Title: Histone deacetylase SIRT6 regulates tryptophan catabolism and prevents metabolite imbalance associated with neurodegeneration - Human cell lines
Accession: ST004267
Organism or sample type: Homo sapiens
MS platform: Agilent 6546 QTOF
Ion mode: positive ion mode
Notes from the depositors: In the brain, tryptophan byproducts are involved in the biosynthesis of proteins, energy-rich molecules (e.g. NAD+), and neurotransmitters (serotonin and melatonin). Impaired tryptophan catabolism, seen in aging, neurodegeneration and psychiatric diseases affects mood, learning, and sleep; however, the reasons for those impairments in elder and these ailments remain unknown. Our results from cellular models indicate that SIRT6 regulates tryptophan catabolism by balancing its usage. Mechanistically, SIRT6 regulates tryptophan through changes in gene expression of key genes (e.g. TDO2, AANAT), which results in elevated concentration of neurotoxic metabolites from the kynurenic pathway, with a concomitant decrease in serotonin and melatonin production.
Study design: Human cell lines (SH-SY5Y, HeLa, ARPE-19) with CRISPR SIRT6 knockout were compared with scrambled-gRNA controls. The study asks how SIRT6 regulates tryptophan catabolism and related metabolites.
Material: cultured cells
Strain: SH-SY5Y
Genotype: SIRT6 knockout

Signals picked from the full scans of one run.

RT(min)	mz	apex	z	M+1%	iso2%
12.92	337.234	4.8e4	-	-	-
12.92	360.310	3.2e4	1	32	-
12.92	332.279	2.5e4	-	-	-
12.92	244.227	2.2e4	-	-	-
12.96	327.214	3.5e4	-	-	-
12.96	400.280	3.1e4	-	-	-
13.00	402.357	7.5e4	1	26	-
13.00	227.164	5.7e4	-	-	-
13.00	337.141	2.1e4	-	-	-
13.00	214.216	2.1e4	-	-	-
13.02	312.326	6.2e4	1	29	-
13.02	360.216	5.4e4	1	27	-
13.02	918.686	2.6e4	-	-	-
13.02	166.098	2.3e4	-	-	-
13.04	328.357	5.4e4	1	27	-
13.07	249.182	6.5e4	-	-	-
13.07	272.258	5.9e4	-	-	-
13.07	227.200	2.8e4	-	-	-
13.07	354.336	1.9e4	-	-	-
13.11	414.357	6.6e4	1	29	-
13.13	326.341	2.6e4	1	27	-
13.13	143.959	2.3e4	-	-	-
13.17	111.521	2.6e4	-	-	-
13.19	170.096	9.2e4	1	17	-
13.19	337.104	3.9e4	-	-	-
13.19	887.563	3.6e4	-	-	-
13.19	360.180	1.9e4	-	-	-
13.32	167.070	4.8e4	-	-	-
13.34	399.358	4.9e4	-	-	-
13.34	209.154	4.2e4	-	-	-
13.34	282.206	2.7e4	-	-	-
13.34	306.264	1.9e4	-	-	-
13.36	299.220	2.0e4	-	-	-
13.38	326.378	1.2e5	1	26	-
13.38	236.029	4.0e4	-	-	-
13.38	200.201	3.6e4	-	-	-
13.40	322.258	6.1e4	-	-	-
13.40	277.201	2.5e4	-	-	-
13.42	294.227	7.5e4	1	18	-
13.42	383.313	2.6e4	1	30	-
13.44	358.367	1.9e4	-	-	-
13.44	395.240	1.9e4	-	-	-
13.50	414.237	9.7e4	-	-	-
13.50	437.311	9.1e4	-	-	-
13.50	314.341	2.4e4	-	-	-
13.55	200.201	1.3e5	1	13	-
13.55	370.295	2.0e4	-	-	-
13.57	400.211	9.7e4	1	29	-
13.57	377.136	3.5e4	-	-	-
13.59	338.341	4.1e4	1	30	-
13.61	627.534	3.5e4	1	51	-
13.65	197.153	7.7e4	-	-	-
13.65	888.566	2.0e4	-	-	-
13.67	344.316	5.9e4	1	24	-
13.71	261.105	1.3e5	1	19	-
13.71	283.088	4.8e4	-	-	-
13.71	430.388	4.1e4	1	27	-
13.78	347.125	1.3e5	-	-	-
13.78	279.101	7.8e4	-	-	-
13.80	372.135	5.5e4	-	-	-
13.80	496.339	2.0e4	-	-	-
13.88	329.208	2.0e4	-	-	-
13.90	289.153	1.2e5	1	14	-
13.90	308.279	1.0e5	1	18	-
13.90	357.261	8.3e4	1	20	-
13.90	291.253	3.7e4	1	25	-
13.90	292.284	3.1e4	-	-	-
13.92	269.208	1.0e5	1	20	-
13.92	328.320	2.8e4	-	-	-
13.92	247.227	2.8e4	-	-	-
13.92	352.305	2.7e4	1	25	-
13.92	264.253	2.0e4	-	-	-
13.98	339.287	2.4e4	-	-	-
14.05	266.211	1.5e5	1	20	-
14.05	221.153	3.3e4	-	-	-
14.05	238.180	2.5e4	-	-	-
14.09	941.520	2.1e4	1	60	-
14.11	235.169	1.1e5	-	-	-
14.11	220.112	8.6e4	-	-	-
14.13	249.184	4.6e4	-	-	-
14.13	892.540	2.6e4	1	53	-
14.13	897.496	2.5e4	1	66	-
14.15	269.209	6.4e4	-	-	-
14.17	316.284	4.3e4	-	-	-
14.17	338.266	3.9e4	-	-	-
14.17	853.469	3.2e4	1	50	-
14.17	848.514	2.6e4	1	54	-
14.21	809.443	4.0e4	1	49	-
14.21	804.488	3.7e4	1	41	-
14.26	322.237	1.4e5	-	-	-
14.26	760.462	3.5e4	1	51	-
14.26	765.418	3.4e4	1	57	-
14.26	489.339	2.0e4	-	-	-
14.26	484.384	1.8e4	-	-	-
14.30	445.312	4.2e4	1	22	-
14.32	436.395	3.8e4	-	-	-
14.32	721.391	3.7e4	1	47	-
14.32	716.435	3.3e4	1	47	-
14.34	401.287	6.4e4	1	23	-
14.34	365.135	2.8e4	-	-	-
14.34	388.211	2.3e4	-	-	-
14.36	313.235	1.4e5	1	18	-
14.36	336.310	9.6e4	1	23	-
14.36	444.308	4.2e4	-	-	-
14.36	308.279	3.8e4	-	-	-
14.36	677.364	3.0e4	1	49	-
14.36	421.234	2.7e4	-	-	-
14.36	672.410	2.7e4	-	-	-
14.38	292.284	7.0e4	-	-	-
14.38	247.226	4.4e4	-	-	-
14.38	264.253	3.1e4	-	-	-
14.38	399.250	2.6e4	-	-	-
14.40	277.180	7.7e4	-	-	-
14.40	633.339	2.5e4	-	-	-
14.40	361.234	2.0e4	-	-	-
14.42	402.409	2.0e4	-	-	-
14.42	317.208	1.8e4	-	-	-
14.44	589.312	1.9e4	-	-	-
14.47	156.042	3.4e4	-	-	-
14.47	330.073	2.7e4	-	-	-
14.47	793.563	2.2e4	1	55	-
14.49	59.060	3.6e4	-	-	-
14.49	335.219	2.5e4	-	-	-
14.49	358.201	2.3e4	-	-	-
14.49	358.295	1.9e4	-	-	-
14.51	219.174	1.5e5	-	-	-
14.51	327.250	4.0e4	1	24	-
14.55	213.148	6.5e4	-	-	-
14.63	383.203	1.2e5	-	-	-
14.63	406.279	9.6e4	-	-	-
14.65	283.224	4.0e4	-	-	-
14.69	759.636	1.4e5	1	54	16
14.69	812.540	1.2e5	1	48	20
14.69	836.542	1.1e5	1	53	25
14.69	746.604	1.1e5	1	47	-
14.69	909.545	8.3e4	1	60	21
14.69	720.589	5.9e4	1	48	-
14.69	731.605	5.8e4	1	48	-
14.69	546.487	5.5e4	1	42	-
14.69	787.667	4.8e4	-	-	-
14.69	768.551	4.7e4	1	56	-
14.69	835.665	4.6e4	1	63	-
14.69	814.630	4.4e4	1	57	-
14.69	756.550	4.1e4	-	-	-
14.69	782.566	4.0e4	1	54	-
14.69	805.678	3.8e4	1	53	-
14.69	103.955	3.4e4	-	-	-
14.69	840.573	3.3e4	1	60	-
14.69	904.589	3.3e4	1	60	-
14.69	774.599	3.3e4	1	54	-
14.69	781.623	3.1e4	1	47	-
14.69	800.555	3.1e4	1	53	-
14.69	826.568	3.0e4	1	56	-
14.69	748.582	2.9e4	-	-	-
14.69	796.583	2.9e4	-	-	-
14.69	735.659	2.8e4	1	51	-
14.69	718.536	2.6e4	-	-	-
14.69	768.587	2.4e4	-	-	-
14.69	720.551	2.4e4	-	-	-
14.69	785.651	2.4e4	-	-	-
14.69	780.632	2.3e4	-	-	-
14.69	143.959	2.3e4	-	-	-
14.69	811.666	2.2e4	-	-	-
14.69	744.552	2.0e4	1	59	-
14.69	838.629	1.9e4	-	-	-
14.72	279.159	1.5e5	1	21	-
14.72	324.216	1.2e5	1	19	-
14.72	101.071	7.4e4	-	-	-
14.72	804.537	2.2e4	1	49	-
14.72	931.526	2.1e4	1	57	-
14.72	205.086	1.9e4	-	-	-
14.78	744.581	4.4e4	1	41	-
14.78	453.306	3.4e4	-	-	-
14.78	749.535	3.0e4	1	45	-
14.78	547.376	2.2e4	-	-	-
14.82	90.977	1.4e5	-	-	-
14.82	609.339	8.6e4	1	43	-
14.82	632.414	3.2e4	-	-	-
14.82	79.990	3.0e4	-	-	-
14.82	503.354	2.6e4	1	40	-
14.82	498.399	2.4e4	-	-	-
14.84	252.232	6.0e4	-	-	-
14.84	162.907	2.9e4	-	-	-
14.86	454.373	2.1e4	-	-	-
14.88	459.328	3.4e4	1	29	-
14.88	359.203	3.0e4	-	-	-
14.88	104.107	1.8e4	-	-	-
14.90	415.302	4.7e4	1	27	-
14.92	907.348	3.9e4	1	59	27
14.95	930.425	5.8e4	1	60	27
14.95	391.229	3.0e4	-	-	-
14.95	835.526	2.0e4	-	-	-
14.97	368.424	5.0e4	1	29	-
14.97	80.948	3.9e4	-	-	-
14.97	859.528	3.0e4	-	-	-
14.99	355.245	2.0e4	-	-	-
15.01	375.321	2.4e4	-	-	-
15.03	858.524	5.1e4	-	-	-
15.03	834.522	4.0e4	-	-	-
15.03	319.224	2.1e4	-	-	-
15.03	136.062	2.0e4	-	-	-
15.05	283.224	1.4e5	1	22	-
15.05	648.628	4.4e4	1	46	-
15.05	306.300	3.5e4	-	-	-
15.05	414.182	2.2e4	-	-	-
15.07	700.556	6.4e4	1	43	13
15.07	705.511	3.9e4	1	38	-
15.11	306.169	3.5e4	1	26	-
15.11	342.300	2.3e4	-	-	-
15.13	371.276	3.5e4	-	-	-
15.13	378.263	3.3e4	-	-	-
15.13	355.187	2.0e4	-	-	-
15.18	696.649	3.4e4	1	44	-
15.18	352.245	2.4e4	-	-	-
15.20	375.321	2.5e4	-	-	-
15.20	443.806	2.3e4	-	-	-
15.22	996.603	2.1e4	1	68	-
15.24	261.131	3.5e4	-	-	-
15.24	424.271	2.2e4	-	-	-
15.24	522.596	2.0e4	-	-	-
15.26	820.597	3.6e4	1	43	-
15.26	421.794	3.0e4	2	56	-
15.26	957.532	3.0e4	1	59	-
15.26	952.576	2.8e4	1	73	-
15.26	825.553	2.7e4	-	-	-
15.28	908.550	4.2e4	-	-	-
15.30	403.232	1.5e5	-	-	-
15.30	441.188	9.3e4	-	-	-
15.30	913.506	4.2e4	1	56	-
15.30	402.258	2.1e4	-	-	-
15.32	776.572	6.0e4	1	46	19
15.32	781.527	5.1e4	1	47	-
15.32	864.524	4.9e4	1	53	20
15.32	869.479	4.5e4	1	61	-
15.32	60.050	2.1e4	-	-	-
15.34	661.486	3.8e4	1	46	-
15.36	732.546	8.6e4	1	46	-
15.36	656.529	8.1e4	1	37	-
15.36	737.501	6.6e4	1	40	-
15.36	820.498	4.8e4	1	55	-
15.36	825.453	4.2e4	1	57	-
15.36	443.297	2.5e4	-	-	-
15.38	594.581	8.9e4	1	47	-
15.38	399.271	3.1e4	-	-	-
15.38	487.324	2.0e4	-	-	-
15.38	420.404	2.0e4	-	-	-
15.40	693.475	9.5e4	1	37	12
15.40	776.472	4.2e4	1	50	-
15.40	781.427	4.1e4	1	54	-
15.43	688.519	1.3e5	1	43	13
15.43	737.401	3.2e4	1	50	-
15.43	732.445	2.7e4	1	63	-
15.45	200.201	3.5e4	-	-	-
15.45	912.820	2.9e4	-	-	-
15.45	693.375	2.4e4	-	-	-
15.47	649.449	1.5e5	1	38	10
15.47	672.525	3.3e4	-	-	-
15.47	665.423	2.6e4	1	39	-
15.47	337.142	2.4e4	-	-	-
15.47	766.538	2.0e4	-	-	-
15.47	688.420	1.9e4	-	-	-
15.49	584.472	6.5e4	1	36	-
15.49	938.836	2.6e4	-	-	-
15.51	628.498	4.6e4	1	36	-
15.51	621.396	4.2e4	1	30	-
15.53	363.250	3.9e4	-	-	-
15.53	309.219	2.4e4	-	-	-
15.53	386.326	1.9e4	-	-	-
15.55	577.370	5.6e4	1	33	-
15.55	354.276	4.4e4	-	-	-
15.55	331.201	3.2e4	-	-	-
15.55	884.506	2.1e4	-	-	-
15.57	910.523	2.5e4	1	63	-
15.59	540.446	1.1e5	1	35	9
15.59	533.344	5.8e4	1	29	-
15.59	151.096	3.2e4	-	-	-
15.61	612.503	9.4e4	1	37	13
15.61	617.459	3.2e4	-	-	-
15.63	489.318	6.0e4	1	32	-
15.63	497.423	5.7e4	1	23	-
15.63	309.203	2.3e4	-	-	-
15.66	445.292	4.8e4	1	24	-
15.66	407.336	1.9e4	-	-	-
15.68	363.310	7.0e4	1	21	-
15.68	401.266	4.4e4	-	-	-
15.74	334.331	2.2e4	-	-	-
15.78	217.104	5.9e4	-	-	-
15.78	429.260	3.5e4	-	-	-
15.78	306.300	3.0e4	-	-	-
15.78	931.738	2.2e4	-	-	-
15.80	185.115	5.3e4	-	-	-
15.80	588.532	3.4e4	-	-	-
15.82	396.331	2.6e4	1	35	-
15.84	369.260	2.3e4	-	-	-
15.84	440.357	1.9e4	-	-	-
15.86	292.284	1.1e5	1	23	-
15.86	275.258	6.6e4	1	20	-
15.86	320.315	5.8e4	-	-	-
15.86	319.284	5.7e4	-	-	-
15.86	357.240	5.4e4	-	-	-
15.86	313.213	1.9e4	-	-	-
15.89	568.477	9.6e4	1	33	-
15.89	413.286	4.1e4	1	27	-
15.89	573.433	3.4e4	1	38	-
15.91	457.313	4.1e4	1	31	-
15.91	450.814	2.4e4	-	-	-
15.91	415.042	2.3e4	-	-	-
15.91	878.639	2.2e4	1	63	-
15.91	540.410	2.0e4	-	-	-
15.95	682.362	4.1e4	-	-	-
15.95	173.078	3.9e4	-	-	-
15.95	428.801	2.9e4	-	-	-
15.95	835.616	2.7e4	-	-	-
15.95	431.279	1.8e4	-	-	-
15.97	941.776	4.0e4	-	-	-
15.97	659.286	3.2e4	-	-	-
15.97	427.245	2.9e4	-	-	-
15.99	759.591	2.0e4	-	-	-
16.03	616.563	6.3e4	-	-	-
16.03	747.566	5.3e4	-	-	-
16.03	501.339	2.9e4	-	-	-
16.03	942.779	2.6e4	-	-	-
16.03	545.365	1.9e4	-	-	-
16.05	383.330	4.5e4	-	-	-
16.05	891.752	3.9e4	-	-	-
16.07	916.764	1.2e5	1	35	11
16.07	834.613	5.9e4	-	-	-
16.07	758.589	3.6e4	-	-	-
16.07	839.569	3.2e4	-	-	-
16.11	795.543	5.7e4	1	49	22
16.11	617.566	2.9e4	-	-	-
16.11	283.094	2.0e4	-	-	-
16.11	553.388	2.0e4	-	-	-
16.14	790.587	8.8e4	1	45	15
16.16	524.451	1.1e5	1	32	-
16.16	620.442	1.0e5	1	24	-
16.16	529.407	6.2e4	1	28	-
16.18	746.561	1.2e5	-	-	-
16.18	484.399	1.1e5	1	39	-
16.18	751.516	7.8e4	1	37	16
16.18	549.374	4.7e4	1	34	-
16.18	544.420	4.1e4	1	38	-
16.18	642.514	2.4e4	-	-	-
16.18	529.428	2.2e4	-	-	-
16.20	396.347	6.4e4	1	30	-
16.20	433.271	4.3e4	1	26	-
16.20	916.727	4.1e4	1	68	32
16.20	598.488	3.8e4	1	40	-
16.20	477.297	3.5e4	-	-	-
16.20	351.289	2.7e4	-	-	-
16.20	389.245	2.6e4	-	-	-
16.20	521.323	2.0e4	-	-	-
16.20	921.682	2.0e4	1	64	-
16.22	707.490	1.1e5	1	41	-
16.22	723.465	2.8e4	1	44	-
16.24	554.462	7.2e4	-	-	-
16.26	510.436	1.3e5	1	34	9
16.26	679.438	4.4e4	1	39	-
16.26	504.337	3.0e4	-	-	-
16.28	466.409	1.6e5	1	31	7
16.28	311.255	1.5e5	-	-	-
16.28	445.340	8.2e4	-	-	-
16.28	459.307	8.1e4	1	24	-
16.28	377.326	8.1e4	1	27	-
16.28	333.299	6.4e4	1	20	-
16.28	151.096	3.7e4	-	-	-
16.28	357.287	2.7e4	-	-	-
16.28	107.070	2.3e4	-	-	-
16.28	334.331	2.1e4	-	-	-
16.30	635.412	6.4e4	1	32	17
16.32	167.013	1.9e4	-	-	-
16.34	591.386	7.7e4	1	38	-
16.34	572.462	5.1e4	-	-	-
16.34	312.259	3.2e4	-	-	-
16.37	555.465	2.3e4	-	-	-
16.39	547.360	8.9e4	1	32	13
16.41	503.334	1.1e5	-	-	-
16.41	449.359	3.6e4	1	31	-
16.43	415.281	8.1e4	1	26	-
16.43	371.255	6.0e4	-	-	-
16.43	441.404	5.2e4	1	29	-
16.43	508.456	4.6e4	1	35	-
16.43	396.357	4.4e4	-	-	-
16.45	418.328	9.6e4	1	29	20
16.45	396.347	7.1e4	1	27	-
16.45	501.353	2.4e4	-	-	-
16.49	461.323	8.7e4	1	26	-
16.49	750.584	7.9e4	1	52	18
16.49	417.297	6.5e4	-	-	-
16.49	425.287	6.3e4	-	-	-
16.49	937.744	5.8e4	-	-	-
16.49	456.367	3.5e4	-	-	-
16.49	412.341	2.3e4	-	-	-
16.49	887.728	2.0e4	1	55	-
16.51	911.727	6.0e4	1	53	-
16.51	935.729	3.2e4	1	71	-
16.51	913.742	3.0e4	1	54	-
16.51	505.348	3.0e4	-	-	-
16.51	939.756	2.4e4	1	50	-
16.51	500.393	1.9e4	1	50	-
